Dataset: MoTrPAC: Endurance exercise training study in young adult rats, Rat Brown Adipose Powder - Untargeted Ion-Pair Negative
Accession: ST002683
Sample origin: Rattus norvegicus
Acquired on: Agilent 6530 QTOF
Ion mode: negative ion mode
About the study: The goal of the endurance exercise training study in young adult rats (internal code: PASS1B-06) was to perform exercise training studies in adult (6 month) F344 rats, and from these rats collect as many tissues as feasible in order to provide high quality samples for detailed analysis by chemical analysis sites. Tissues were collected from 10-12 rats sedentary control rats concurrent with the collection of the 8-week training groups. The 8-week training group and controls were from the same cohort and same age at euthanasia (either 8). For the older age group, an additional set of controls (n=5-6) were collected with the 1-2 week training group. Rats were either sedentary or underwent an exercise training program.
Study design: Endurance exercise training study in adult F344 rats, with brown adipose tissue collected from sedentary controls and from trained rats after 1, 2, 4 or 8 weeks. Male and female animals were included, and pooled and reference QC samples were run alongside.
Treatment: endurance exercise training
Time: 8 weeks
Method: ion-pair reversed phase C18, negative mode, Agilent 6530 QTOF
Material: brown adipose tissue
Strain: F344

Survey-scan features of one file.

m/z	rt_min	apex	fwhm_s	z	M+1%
440.955	6.54	2.3e3	6	-	-
276.941	6.55	6.8e3	13	-	-
408.991	6.55	3.9e3	8	-	-
311.015	6.55	3.7e3	7	-	-
401.043	6.55	3.7e3	6	-	-
318.976	6.55	3.6e3	17	-	-
511.021	6.55	3.5e3	6	-	-
400.974	6.55	3.3e3	13	-	-
236.947	6.55	2.9e3	12	-	-
456.995	6.55	2.8e3	15	-	-
194.939	6.55	2.7e3	11	-	-
416.978	6.55	2.7e3	8	-	-
394.959	6.55	2.3e3	10	-	-
489.042	6.57	6.3e3	7	-	-
346.297	6.57	4.7e3	16	-	-
282.958	6.57	3.6e3	12	-	-
387.015	6.57	3.6e3	5	-	-
490.993	6.57	3.6e3	14	-	-
436.942	6.57	3.2e3	10	-	-
484.977	6.57	3.0e3	13	-	-
450.977	6.57	2.9e3	13	-	-
370.948	6.57	2.5e3	4	-	-
579.074	6.57	2.4e3	6	-	-
549.063	6.59	1.1e4	6	-	-
378.981	6.59	9.6e3	10	-	-
316.980	6.59	8.3e3	16	-	-
363.010	6.59	4.6e3	8	-	-
571.044	6.59	4.2e3	5	-	-
555.085	6.59	4.1e3	6	-	-
476.956	6.59	4.0e3	13	-	-
563.018	6.59	3.9e3	11	-	-
190.973	6.59	3.8e3	6	-	-
445.010	6.59	3.8e3	9	-	-
377.055	6.59	3.4e3	8	-	-
498.940	6.59	3.3e3	11	-	-
385.003	6.59	3.2e3	9	-	-
1051.948	6.59	3.1e3	25	-	-
807.083	6.59	3.0e3	5	-	-
645.028	6.59	2.9e3	7	-	-
250.994	6.59	2.7e3	6	-	-
669.021	6.59	2.5e3	6	-	-
341.025	6.60	9.7e3	14	-	-
356.998	6.60	8.4e3	11	-	-
547.055	6.60	8.1e3	6	-	-
281.005	6.60	7.8e3	7	-	-
200.955	6.60	5.7e3	9	-	-
364.968	6.60	5.3e3	6	-	-
660.994	6.60	5.1e3	7	-	-
438.994	6.60	4.9e3	13	-	-
319.041	6.60	4.1e3	7	-	-
639.007	6.60	4.0e3	8	-	-
531.092	6.60	3.9e3	7	-	-
1037.932	6.60	3.4e3	25	-	-
801.063	6.60	3.3e3	6	-	-
943.007	6.60	3.0e3	6	-	-
400.968	6.60	3.0e3	15	-	-
829.065	6.60	2.9e3	5	-	-
469.007	6.60	2.7e3	9	-	-
921.017	6.60	2.5e3	6	-	-
393.018	6.60	2.5e3	9	-	-
242.964	6.60	2.4e3	12	-	-
611.144	6.60	2.4e3	21	-	-
298.025	6.60	2.4e3	12	-	-
218.007	6.60	2.3e3	16	-	-
288.084	6.60	2.3e3	10	-	-
283.069	6.62	1.1e4	6	1	14
543.096	6.62	4.8e3	6	-	-
491.115	6.62	4.7e3	6	-	-
605.049	6.62	4.5e3	5	-	-
823.046	6.62	3.8e3	5	-	-
382.995	6.62	3.5e3	5	-	-
225.065	6.62	3.4e3	6	-	-
409.167	6.62	3.3e3	4	-	-
473.084	6.62	3.0e3	6	-	-
507.075	6.62	3.0e3	4	-	-
599.033	6.62	2.7e3	6	-	-
347.047	6.62	2.7e3	6	-	-
460.981	6.62	2.5e3	12	-	-
758.970	6.62	2.5e3	8	-	-
831.117	6.62	2.4e3	4	-	-
597.104	6.62	2.4e3	5	-	-
780.953	6.62	2.4e3	6	-	-
503.011	6.62	2.3e3	5	-	-
429.155	6.64	1.0e4	6	1	37
323.041	6.64	9.2e3	5	-	-
407.173	6.64	8.4e3	5	-	-
315.096	6.64	7.6e3	5	-	-
379.044	6.64	5.9e3	8	-	-
381.037	6.64	5.9e3	7	-	-
505.140	6.64	5.8e3	6	1	30
461.047	6.64	4.7e3	9	-	-
501.063	6.64	4.4e3	8	-	-
391.082	6.64	4.2e3	6	-	-
543.049	6.64	3.9e3	5	-	-
301.055	6.64	3.6e3	5	-	-
587.143	6.64	3.5e3	5	-	-
99.926	6.64	3.5e3	13	-	-
116.051	6.64	3.4e3	6	-	-
117.929	6.64	3.3e3	11	-	-
449.093	6.64	3.2e3	6	-	-
